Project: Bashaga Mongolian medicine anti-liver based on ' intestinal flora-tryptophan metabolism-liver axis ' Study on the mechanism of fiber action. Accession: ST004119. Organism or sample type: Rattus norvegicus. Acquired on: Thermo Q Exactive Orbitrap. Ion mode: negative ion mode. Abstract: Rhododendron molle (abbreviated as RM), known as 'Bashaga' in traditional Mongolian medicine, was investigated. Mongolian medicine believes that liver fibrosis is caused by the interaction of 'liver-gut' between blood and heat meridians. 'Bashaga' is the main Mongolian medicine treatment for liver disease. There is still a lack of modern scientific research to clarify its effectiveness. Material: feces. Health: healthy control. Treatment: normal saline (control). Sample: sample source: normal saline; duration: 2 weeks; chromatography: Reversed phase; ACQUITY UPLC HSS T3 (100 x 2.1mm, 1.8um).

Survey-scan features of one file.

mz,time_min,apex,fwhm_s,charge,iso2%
216.099,2.44,1.4e5,8,-,-
341.109,2.44,1.3e5,10,-,-
190.071,2.44,1.3e5,10,-,-
187.072,2.44,1.3e5,15,-,-
723.220,2.44,1.3e5,13,-,-
519.157,2.44,1.2e5,8,-,-
198.088,2.44,1.2e5,13,-,-
258.110,2.44,1.2e5,13,-,-
797.257,2.44,1.1e5,11,-,-
159.029,2.44,1.1e5,12,-,-
711.220,2.44,1.1e5,11,-,-
295.104,2.44,1.1e5,10,-,-
179.001,2.44,1.1e5,15,-,-
132.922,2.44,1.0e5,30,-,-
296.081,2.44,9.9e4,13,-,-
138.019,2.44,9.1e4,21,-,-
698.200,2.44,8.5e4,8,-,-
232.119,2.44,8.4e4,30,-,-
229.952,2.44,7.8e4,6,-,-
291.018,2.44,6.8e4,12,-,-
413.131,2.44,6.5e4,11,-,-
311.099,2.44,6.5e4,11,-,-
181.994,2.44,4.8e4,8,-,-
272.089,2.44,4.6e4,15,-,-
320.099,2.48,3.8e5,10,-,-
133.050,2.48,3.7e5,8,-,-
200.056,2.48,3.5e5,17,-,-
781.225,2.48,3.3e5,10,1,-
154.050,2.48,3.1e5,10,-,-
243.062,2.48,3.0e5,10,-,-
281.034,2.48,2.9e5,10,-,-
186.040,2.48,2.9e5,15,-,-
170.045,2.48,2.6e5,23,-,-
289.141,2.48,2.4e5,8,-,-
216.051,2.48,2.0e5,13,-,-
222.044,2.48,1.9e5,8,-,-
320.045,2.48,1.9e5,19,-,-
419.131,2.48,1.8e5,8,-,-
452.142,2.48,1.8e5,8,-,-
266.079,2.48,1.8e5,8,-,-
